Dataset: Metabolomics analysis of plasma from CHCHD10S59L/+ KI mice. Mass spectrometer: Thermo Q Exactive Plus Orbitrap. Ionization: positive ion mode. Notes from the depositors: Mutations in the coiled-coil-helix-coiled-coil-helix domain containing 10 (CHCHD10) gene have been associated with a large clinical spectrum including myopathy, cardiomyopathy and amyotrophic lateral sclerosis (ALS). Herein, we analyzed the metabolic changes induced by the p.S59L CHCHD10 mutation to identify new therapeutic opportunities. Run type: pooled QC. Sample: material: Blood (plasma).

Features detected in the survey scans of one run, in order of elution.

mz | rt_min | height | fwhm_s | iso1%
523.856 | 12.81 | 1.1e6 | 3 | -
128.951 | 12.81 | 1.0e6 | 125 | -
442.972 | 12.81 | 7.6e5 | 99 | -
454.185 | 12.82 | 1.2e6 | 5 | 20
427.742 | 12.82 | 3.3e6 | 7 | 52
114.067 | 12.82 | 2.7e6 | 54 | -
442.221 | 12.82 | 1.4e6 | 13 | -
132.077 | 12.83 | 2.4e6 | 2 | -
147.077 | 12.83 | 1.3e6 | 2 | 5
204.124 | 12.83 | 1.2e6 | 3 | -
162.113 | 12.84 | 2.6e6 | 3 | 7
305.135 | 12.84 | 1.8e6 | 2 | 14
160.134 | 12.84 | 6.2e5 | 2 | -
319.151 | 12.84 | 5.7e5 | 2 | -
410.158 | 12.84 | 5.5e5 | 6 | -
408.179 | 12.86 | 2.5e6 | 4 | 22
328.153 | 12.86 | 2.2e6 | 5 | 14
480.237 | 12.86 | 6.0e5 | 5 | -
398.159 | 12.87 | 6.0e5 | 5 | 17
523.856 | 12.89 | 1.0e6 | 3 | 45
500.840 | 12.89 | 9.7e5 | 3 | 42
482.829 | 12.89 | 8.5e5 | 2 | 33
541.867 | 12.89 | 5.4e5 | 3 | 49
435.252 | 12.90 | 2.1e6 | 13 | 7
466.185 | 12.90 | 6.0e5 | 4 | 24
422.159 | 12.90 | 5.4e5 | 4 | -
244.166 | 12.91 | 1.3e6 | 5 | 15
74.097 | 12.91 | 5.5e5 | 7 | -
231.098 | 12.91 | 5.4e5 | 3 | 10
187.145 | 12.94 | 5.5e5 | 5 | 11
83.061 | 12.95 | 1.1e6 | 9 | 6
345.022 | 12.95 | 5.5e5 | 101 | -
305.135 | 12.95 | 7.5e5 | 1 | -
190.071 | 12.97 | 1.9e6 | 5 | -
287.147 | 12.97 | 1.4e6 | 14 | -
144.066 | 12.97 | 1.4e6 | 154 | 8
294.102 | 12.97 | 7.3e5 | 68 | -
273.131 | 12.97 | 6.7e5 | 7 | -
83.061 | 12.98 | 1.0e6 | 3 | -
410.159 | 13.00 | 6.1e5 | 5 | 23
162.113 | 13.03 | 3.1e6 | 1 | -
104.108 | 13.03 | 2.3e6 | 1 | -
305.135 | 13.03 | 1.9e6 | 1 | -
132.077 | 13.03 | 1.8e6 | 1 | -
204.124 | 13.03 | 1.8e6 | 1 | -
170.118 | 13.03 | 1.2e6 | 8 | 11
160.134 | 13.03 | 7.9e5 | 1 | -
144.102 | 13.03 | 6.5e5 | 1 | -
319.151 | 13.03 | 5.8e5 | 1 | -
692.020 | 13.05 | 1.2e6 | 93 | -
74.097 | 13.07 | 6.4e5 | 7 | -
442.185 | 13.09 | 6.4e5 | 4 | -
272.125 | 13.10 | 5.3e5 | 4 | -
386.158 | 13.11 | 8.4e5 | 9 | -
217.155 | 13.14 | 5.8e5 | 6 | -
162.113 | 13.15 | 1.8e6 | 7 | -
233.114 | 13.15 | 5.5e5 | 5 | -
214.119 | 13.15 | 5.6e5 | 5 | -
231.171 | 13.15 | 1.1e6 | 5 | -
500.840 | 13.16 | 7.2e5 | 3 | -
191.103 | 13.17 | 1.7e6 | 6 | -
382.164 | 13.18 | 3.5e6 | 5 | -
523.856 | 13.18 | 8.4e5 | 3 | -
95.061 | 13.19 | 1.4e6 | 9 | 8
305.135 | 13.19 | 1.0e6 | 1 | -
204.124 | 13.19 | 6.1e5 | 1 | -
383.167 | 13.19 | 7.2e5 | 5 | 13
332.146 | 13.20 | 1.5e6 | 4 | 15
428.206 | 13.21 | 6.8e5 | 16 | 19
355.012 | 13.21 | 6.7e5 | 23 | -
244.166 | 13.22 | 1.4e6 | 5 | -
205.082 | 13.22 | 5.1e5 | 13 | -
104.108 | 13.23 | 1.7e6 | 1 | -
305.135 | 13.23 | 1.1e6 | 1 | -
204.124 | 13.23 | 9.4e5 | 1 | -
160.134 | 13.23 | 5.4e5 | 1 | -
420.180 | 13.23 | 6.1e5 | 4 | -
468.201 | 13.23 | 5.0e5 | 4 | 24
113.108 | 13.25 | 7.5e5 | 7 | 9
230.150 | 13.25 | 6.8e5 | 5 | 10
215.067 | 13.29 | 5.4e5 | 4 | 13
384.143 | 13.30 | 5.8e5 | 4 | 16
132.077 | 13.31 | 2.3e6 | 1 | -
162.113 | 13.31 | 1.8e6 | 2 | 10
204.124 | 13.31 | 1.2e6 | 1 | -
147.077 | 13.31 | 1.1e6 | 1 | -
305.135 | 13.31 | 9.0e5 | 1 | -
244.095 | 13.32 | 6.9e5 | 5 | 11
372.143 | 13.33 | 2.1e6 | 4 | 14
274.141 | 13.36 | 6.0e5 | 6 | -
204.124 | 13.37 | 8.3e5 | 1 | -
74.097 | 13.37 | 6.1e5 | 20 | -
273.109 | 13.39 | 1.5e6 | 6 | 14
269.125 | 13.39 | 7.6e5 | 4 | 13
83.061 | 13.39 | 1.2e6 | 22 | -
110.072 | 13.39 | 6.4e5 | 2 | -
384.179 | 13.40 | 5.5e5 | 5 | 19
83.061 | 13.42 | 8.1e5 | 1 | 6
370.164 | 13.43 | 2.7e6 | 6 | -
332.146 | 13.43 | 1.4e6 | 13 | -
176.129 | 13.44 | 2.4e6 | 7 | -
147.113 | 13.47 | 6.5e5 | 6 | 13
372.250 | 13.48 | 5.0e5 | 6 | 23
162.113 | 13.48 | 1.9e6 | 1 | -
204.124 | 13.48 | 1.5e6 | 1 | -
305.135 | 13.48 | 1.2e6 | 1 | -
226.144 | 13.48 | 6.8e5 | 7 | 19
160.134 | 13.48 | 5.0e5 | 1 | -
191.107 | 13.49 | 5.1e5 | 7 | 16
171.150 | 13.49 | 5.7e5 | 173 | -
132.077 | 13.54 | 1.7e6 | 1 | -
104.108 | 13.54 | 1.4e6 | 1 | -
204.124 | 13.54 | 9.6e5 | 1 | -
305.135 | 13.54 | 7.9e5 | 1 | -
147.077 | 13.54 | 7.6e5 | 1 | -
70.066 | 13.54 | 5.9e5 | 24 | -
368.148 | 13.55 | 3.4e6 | 5 | 17
156.056 | 13.56 | 5.3e5 | 2 | -
314.137 | 13.57 | 1.6e6 | 5 | 16
130.098 | 13.58 | 1.6e6 | 2 | -
122.097 | 13.59 | 1.9e6 | 199 | -
342.141 | 13.60 | 1.5e6 | 3 | 14
381.987 | 13.60 | 6.3e5 | 6 | -
157.109 | 13.60 | 5.2e5 | 6 | -
319.151 | 13.60 | 5.1e5 | 2 | -
93.045 | 13.60 | 7.9e5 | 10 | -
412.174 | 13.60 | 7.6e5 | 4 | 21
70.066 | 13.60 | 1.4e6 | 5 | -
157.074 | 13.60 | 1.2e6 | 12 | 9
501.080 | 13.60 | 7.5e5 | 16 | -
112.087 | 13.60 | 5.6e5 | 7 | -
520.122 | 13.61 | 3.7e6 | 8 | 25
176.117 | 13.61 | 3.0e6 | 8 | -
95.061 | 13.61 | 9.0e5 | 13 | 8
189.087 | 13.61 | 8.9e5 | 6 | -
130.098 | 13.62 | 2.1e6 | 6 | -
256.002 | 13.62 | 5.0e5 | 11 | -
177.123 | 13.62 | 7.0e5 | 7 | -
111.069 | 13.62 | 5.6e5 | 10 | -
470.216 | 13.64 | 1.9e6 | 4 | 26
384.179 | 13.64 | 1.7e6 | 5 | 19
111.056 | 13.64 | 5.6e5 | 17 | -
61.041 | 13.64 | 8.3e5 | 43 | -
129.103 | 13.64 | 6.8e5 | 7 | -
70.066 | 13.65 | 1.3e6 | 2 | -
175.095 | 13.65 | 8.0e5 | 2 | -
156.097 | 13.65 | 6.8e5 | 4 | -
104.108 | 13.65 | 1.8e6 | 1 | -
132.077 | 13.65 | 9.2e5 | 1 | -
204.124 | 13.65 | 8.2e5 | 1 | -
160.133 | 13.65 | 5.0e5 | 1 | -
428.169 | 13.66 | 2.4e6 | 4 | 18
305.135 | 13.66 | 8.5e5 | 1 | -
189.135 | 13.66 | 1.0e6 | 6 | 10
241.032 | 13.67 | 6.6e5 | 14 | -
170.118 | 13.69 | 2.9e6 | 6 | -
83.061 | 13.69 | 1.4e6 | 17 | -
88.076 | 13.69 | 1.3e6 | 18 | -
188.129 | 13.69 | 7.6e5 | 15 | -
325.249 | 13.69 | 5.0e5 | 12 | -
106.087 | 13.69 | 1.4e6 | 22 | -
142.123 | 13.69 | 5.9e5 | 2 | -
426.190 | 13.70 | 5.4e5 | 6 | -
230.150 | 13.70 | 5.7e5 | 4 | -
454.185 | 13.71 | 6.7e5 | 7 | -
158.154 | 13.71 | 5.1e5 | 171 | -
83.061 | 13.73 | 1.3e6 | 15 | -
249.109 | 13.75 | 5.0e5 | 10 | -
104.108 | 13.76 | 1.5e6 | 1 | -
132.077 | 13.76 | 1.5e6 | 1 | -
147.077 | 13.76 | 8.9e5 | 2 | -
204.124 | 13.76 | 8.6e5 | 1 | -
283.141 | 13.76 | 8.2e5 | 4 | 17
149.101 | 13.76 | 6.3e5 | 23 | -
217.082 | 13.77 | 8.8e5 | 18 | 10
386.195 | 13.77 | 1.5e6 | 4 | 18
104.108 | 13.79 | 2.4e6 | 1 | -
162.113 | 13.79 | 2.0e6 | 1 | 8
132.077 | 13.79 | 1.8e6 | 1 | -
204.124 | 13.79 | 1.3e6 | 1 | -
305.135 | 13.79 | 1.1e6 | 1 | 15
160.133 | 13.79 | 8.2e5 | 1 | -
144.102 | 13.79 | 5.0e5 | 2 | -
398.159 | 13.80 | 5.0e5 | 13 | -
169.978 | 13.81 | 8.7e5 | 7 | -
223.989 | 13.81 | 6.5e5 | 145 | -
139.988 | 13.81 | 6.2e5 | 5 | -
74.097 | 13.83 | 6.6e5 | 30 | -
162.113 | 13.87 | 1.3e6 | 3 | 6
305.135 | 13.88 | 1.0e6 | 1 | -
357.214 | 13.90 | 6.6e5 | 11 | 18
144.982 | 13.93 | 1.0e6 | 16 | -
245.077 | 13.94 | 2.6e6 | 4 | 11
358.022 | 13.94 | 1.5e6 | 16 | -
414.154 | 13.94 | 1.4e6 | 4 | 20
130.050 | 13.94 | 1.2e6 | 6 | -
204.124 | 13.94 | 7.1e5 | 1 | -
305.135 | 13.94 | 7.0e5 | 2 | -
102.056 | 13.95 | 6.8e5 | 3 | -
132.066 | 13.96 | 2.6e6 | 1 | -
